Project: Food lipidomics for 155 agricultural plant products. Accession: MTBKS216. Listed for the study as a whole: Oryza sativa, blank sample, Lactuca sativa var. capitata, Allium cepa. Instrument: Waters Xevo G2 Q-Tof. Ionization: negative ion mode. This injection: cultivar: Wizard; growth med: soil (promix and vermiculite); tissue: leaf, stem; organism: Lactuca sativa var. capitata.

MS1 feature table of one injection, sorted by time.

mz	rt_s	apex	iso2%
1444.953	430	2.8e2	-
123.056	430	2.6e2	-
1061.822	430	2.3e2	-
673.609	430	2.9e2	-
1422.950	430	2.7e2	-
1444.929	431	3.2e2	-
187.942	431	2.9e2	-
754.410	431	2.4e2	-
756.442	431	2.1e2	-
1063.821	431	2.0e2	-
563.527	431	3.3e2	-
756.453	431	4.2e2	-
1447.976	432	6.7e2	-
763.466	432	4.1e2	-
322.718	432	3.1e2	-
696.464	432	3.9e2	-
199.805	432	3.6e2	-
219.846	433	3.6e2	-
1443.918	433	2.7e2	-
1061.800	433	1.7e2	-
758.451	433	1.8e2	-
1420.943	433	1.7e2	-
691.439	433	3.1e2	-
142.883	433	2.4e2	-
134.033	433	2.5e2	-
697.469	434	4.8e2	-
1446.958	434	4.1e2	-
791.410	434	3.4e2	-
842.588	434	2.6e2	-
106.042	434	1.7e2	-
195.813	434	4.4e2	-
942.748	434	2.2e2	-
673.613	434	3.8e2	-
938.537	434	5.2e2	-
870.622	434	4.5e2	-
485.277	434	2.7e2	-
793.449	435	1.6e2	-
106.037	435	2.0e2	-
792.423	435	1.7e2	-
697.484	435	4.4e2	-
691.434	435	3.2e2	-
939.533	436	3.0e2	-
1445.937	436	3.6e2	-
843.597	436	2.0e2	-
698.482	436	1.6e2	-
756.454	436	3.0e2	-
1448.981	437	5.5e2	-
941.750	437	2.3e2	-
793.416	437	2.0e2	-
563.528	437	3.6e2	-
697.473	437	2.9e2	-
123.057	437	1.9e2	-
756.439	437	2.3e2	-
534.533	438	3.5e2	-
842.605	438	2.4e2	-
802.551	438	1.9e2	-
130.041	438	2.0e2	-
1445.968	439	3.7e2	-
1065.842	439	2.5e2	-
1447.972	440	4.4e2	-
508.517	440	5.8e2	-
195.808	440	3.6e2	-
870.626	440	3.3e2	-
199.806	440	2.1e2	-
148.053	440	1.7e2	-
672.468	440	6.6e2	-
324.712	440	1.6e2	-
769.433	441	1.7e2	-
699.490	441	1.6e2	-
194.927	441	1.6e2	-
123.054	441	1.7e2	-
938.536	441	3.1e2	-
937.512	441	5.5e2	-
123.060	441	1.8e2	-
951.522	442	1.8e2	-
197.807	442	4.0e2	-
691.442	442	3.7e2	-
139.006	442	3.4e2	-
142.882	442	3.1e2	-
871.615	442	2.0e2	-
1449.972	443	3.1e2	-
144.883	443	2.8e2	-
479.439	443	3.6e2	-
495.444	443	2.5e2	-
1066.846	443	1.7e2	-
195.812	443	4.0e2	-
938.534	444	3.6e2	-
1448.976	444	3.4e2	-
121.042	444	2.0e2	-
1424.971	444	4.0e2	-
633.614	444	2.8e2	-
755.441	444	2.0e2	-
791.424	444	2.2e2	-
134.038	445	2.8e2	-
956.778	445	1.8e2	-
697.479	445	4.1e2	-
106.042	445	2.8e2	-
802.552	445	2.6e2	-
699.488	445	1.7e2	-
929.746	445	2.8e2	-
941.742	445	3.3e2	-
162.842	445	1.6e2	-
1447.979	446	3.3e2	-
842.595	446	3.0e2	-
833.513	446	1.7e2	-
195.810	446	4.9e2	-
138.020	446	2.0e2	-
1447.955	447	4.9e2	-
767.426	447	2.1e2	-
146.879	447	1.8e2	-
793.427	447	1.9e2	-
142.886	447	3.1e2	-
130.036	447	2.4e2	-
136.050	447	1.9e2	-
670.446	447	3.2e2	-
195.813	447	1.8e2	-
124.047	448	4.1e2	-
322.715	448	2.6e2	-
139.008	448	2.6e2	-
939.534	448	2.1e2	-
870.628	448	3.6e2	-
691.445	448	3.5e2	-
842.588	448	3.5e2	-
756.455	448	1.8e2	-
629.576	448	5.7e2	-
144.880	448	4.0e2	-
861.698	448	3.0e2	-
698.481	448	2.7e2	-
1449.986	448	2.6e2	-
673.459	448	2.0e2	-
840.577	448	1.7e2	-
142.882	449	3.2e2	-
870.607	449	2.7e2	-
791.435	449	2.4e2	-
691.437	450	4.2e2	-
939.542	450	2.5e2	-
134.039	450	2.0e2	-
1424.965	450	1.7e2	-
991.824	450	1.6e2	-
672.463	450	5.2e2	-
148.051	450	1.8e2	-
673.481	450	2.3e2	-
969.769	451	4.2e2	-
858.683	451	3.3e2	-
692.440	451	2.0e2	-
937.528	451	4.0e2	-
857.671	451	3.7e2	-
195.807	451	2.8e2	-
871.634	451	2.7e2	-
975.821	451	2.4e2	-
933.731	452	5.1e2	-
1443.938	452	1.7e2	-
601.563	452	4.8e2	-
936.720	452	2.2e2	-
959.766	452	2.1e2	-
939.545	452	4.8e2	-
969.782	452	2.8e2	-
935.724	452	1.9e2	-
934.736	452	4.6e2	-
694.451	453	5.8e2	-
756.436	453	1.8e2	-
187.943	453	1.7e2	-
195.811	453	3.9e2	-
1448.965	453	3.4e2	-
701.629	453	1.7e2	-
703.664	453	1.6e2	-
672.477	453	6.2e2	-
197.809	453	5.3e2	-
960.746	453	4.4e2	-
937.544	453	3.9e2	-
182.841	453	1.8e2	-
1116.892	453	1.8e2	-
561.524	454	4.5e2	-
793.437	454	3.1e2	-
677.649	454	2.8e2	-
697.478	454	4.6e2	-
692.434	454	2.1e2	-
1139.872	454	2.0e2	-
756.450	454	1.6e2	-
1089.862	454	5.2e2	-
698.488	454	3.8e2	-
106.040	454	3.1e2	-
761.449	454	1.6e2	-
684.623	455	6.0e2	-
956.755	455	4.5e2	-
1446.940	455	4.3e2	-
144.881	455	3.6e2	-
945.769	455	2.2e2	-
1090.876	455	6.2e2	-
134.036	455	1.7e2	-
1449.993	455	1.6e2	-
160.843	455	3.1e2	-
1091.853	455	1.6e2	-
946.754	455	1.6e2	-
969.773	455	2.9e2	-
953.494	455	2.9e2	-
802.569	455	2.1e2	-
670.459	456	5.6e2	-
673.593	456	3.0e2	-
187.938	456	2.5e2	-
322.712	456	2.0e2	-
1443.950	456	1.7e2	-
937.543	456	3.8e2	-
199.805	456	2.9e2	-
137.040	456	2.9e2	-
142.885	456	1.6e2	-
697.475	456	4.7e2	-
123.058	456	2.1e2	-
1450.982	456	1.6e2	-
195.809	457	3.5e2	-
107.022	457	2.5e2	-
1089.862	457	2.4e2	-
955.769	457	3.8e2	-
134.035	457	1.8e2	-
138.021	457	1.6e2	-
1423.967	457	2.3e2	-
139.006	457	1.9e2	-
691.431	457	5.2e2	-
723.484	457	2.7e2	-
692.444	457	2.4e2	-
696.461	458	6.0e2	-
956.759	458	3.5e2	-
589.565	458	2.4e2	-
938.539	458	3.5e2	-
221.841	458	1.9e2	-
1449.967	458	1.7e2	-
952.515	458	1.6e2	-
802.571	459	1.8e2	-
940.548	459	1.8e2	-
826.555	459	2.2e2	-
142.880	459	2.5e2	-
322.715	459	1.8e2	-
187.939	459	1.6e2	-
672.476	460	4.3e2	-
794.440	460	1.9e2	-
826.569	460	1.9e2	-
324.711	460	1.7e2	-
1447.973	460	3.3e2	-
1446.941	460	2.5e2	-
758.462	460	2.4e2	-
956.742	460	2.1e2	-
746.602	461	3.5e2	-
162.842	461	3.2e2	-
123.059	461	2.0e2	-
756.460	461	1.9e2	-
561.568	462	4.6e2	-
692.443	462	1.8e2	-
791.425	462	1.8e2	-
970.763	462	1.9e2	-
219.845	463	1.6e2	-
199.805	463	1.6e2	-
320.717	463	2.2e2	-
1445.947	464	2.2e2	-
670.439	464	2.0e2	-
746.602	464	1.6e2	-
127.055	464	1.6e2	-
952.517	464	2.3e2	-
142.886	465	2.6e2	-
322.711	465	2.6e2	-
589.560	465	1.7e2	-
139.009	465	1.8e2	-
870.623	466	3.0e2	-
633.629	466	2.1e2	-
144.881	466	3.6e2	-
322.716	466	2.6e2	-
793.431	466	3.7e2	-
142.879	466	3.0e2	-
670.453	466	2.8e2	-
939.540	466	2.7e2	-
197.809	467	3.8e2	-
729.437	467	2.0e2	-
195.812	467	3.5e2	-
110.040	467	2.3e2	-
791.420	467	1.9e2	-
142.881	468	2.9e2	-
106.041	468	2.8e2	-
672.471	468	6.8e2	-
322.710	468	4.3e2	-
107.023	468	1.8e2	-
324.711	468	1.8e2	-
802.561	468	2.6e2	-
670.461	468	2.2e2	-
1445.952	468	2.2e2	-
983.812	468	1.6e2	-
951.519	468	3.0e2	-
199.802	468	3.0e2	-
976.816	469	2.2e2	-
142.888	469	1.7e2	-
1011.782	469	3.5e2	-
747.602	469	3.3e2	-
661.647	470	4.0e2	-
195.808	470	3.4e2	-
123.058	470	2.6e2	-
969.773	470	3.6e2	-
124.050	471	2.4e2	-
758.454	472	1.7e2	-
187.937	472	1.6e2	-
952.509	472	3.8e2	-
144.878	472	2.3e2	-
948.754	472	2.3e2	-
751.626	472	2.0e2	-
958.782	472	1.8e2	-
162.838	472	1.7e2	-
672.476	473	5.0e2	-
322.717	473	2.8e2	-
953.502	473	1.6e2	-
697.482	474	4.1e2	-
670.453	474	3.5e2	-
142.883	474	2.3e2	-
136.047	474	1.8e2	-
983.798	474	2.9e2	-
127.052	474	2.8e2	-
110.035	474	2.6e2	-
219.851	474	1.9e2	-
144.883	474	3.6e2	-
673.478	474	3.4e2	-
123.054	474	1.7e2	-
957.774	474	1.6e2	-
696.466	475	6.4e2	-
870.623	475	1.7e2	-
732.417	475	1.6e2	-
1118.887	476	3.7e2	-
134.037	476	3.0e2	-
691.425	476	3.0e2	-
195.808	476	2.9e2	-
106.037	476	1.9e2	-
121.037	476	2.2e2	-
142.888	476	2.2e2	-
842.587	476	2.1e2	-
694.446	476	4.2e2	-
127.048	476	2.2e2	-
1117.879	476	5.5e2	-
657.604	476	4.2e2	-
983.786	476	2.8e2	-
793.423	477	2.5e2	-
952.512	477	1.6e2	-
697.486	477	4.1e2	-
961.765	477	3.0e2	-
320.712	477	4.4e2	-
182.832	477	2.2e2	-
672.467	477	5.7e2	-
142.880	477	3.7e2	-
963.763	477	3.0e2	-
195.813	478	3.7e2	-
1118.908	478	2.0e2	-
973.805	478	4.5e2	-
123.054	479	3.5e2	-
691.428	479	2.6e2	-
106.038	479	1.7e2	-
961.747	479	5.9e2	-
973.783	479	4.9e2	-
148.053	479	4.8e2	-
989.794	479	2.8e2	-
951.522	479	2.0e2	-
938.519	479	4.1e2	-
696.475	479	5.7e2	-
961.767	479	4.6e2	-
694.449	479	3.9e2	-
199.804	479	2.4e2	-
842.593	479	2.0e2	-
146.965	479	1.8e2	-
729.435	479	1.7e2	-
749.611	480	2.4e2	-
984.827	480	1.8e2	-
870.623	480	3.0e2	-
197.806	480	4.3e2	-
962.761	480	2.8e2	-
937.529	480	2.6e2	-
146.877	480	1.6e2	-
698.482	481	1.9e2	-
984.801	481	1.7e2	-
734.460	481	2.6e2	-
891.724	481	2.4e2	-
134.037	481	2.2e2	-
758.456	482	1.9e2	-
952.506	482	1.8e2	-
672.459	482	4.1e2	-
181.937	482	1.7e2	-
961.762	482	1.6e2	-
127.048	482	2.0e2	-
755.452	482	1.9e2	-
694.457	483	6.0e2	-
197.804	483	3.4e2	-
791.420	483	2.3e2	-
756.452	484	3.1e2	-
195.807	484	1.8e2	-
150.064	484	1.5e2	-
951.513	485	5.0e2	-
697.482	485	6.1e2	-
144.881	485	4.6e2	-
758.466	485	1.7e2	-
187.940	485	1.5e2	-
670.451	485	2.5e2	-
134.033	485	2.0e2	-
674.469	485	1.7e2	-
673.476	486	4.2e2	-
106.039	486	2.2e2	-
791.429	486	5.0e2	-
694.451	487	4.8e2	-
1133.920	487	1.6e2	-
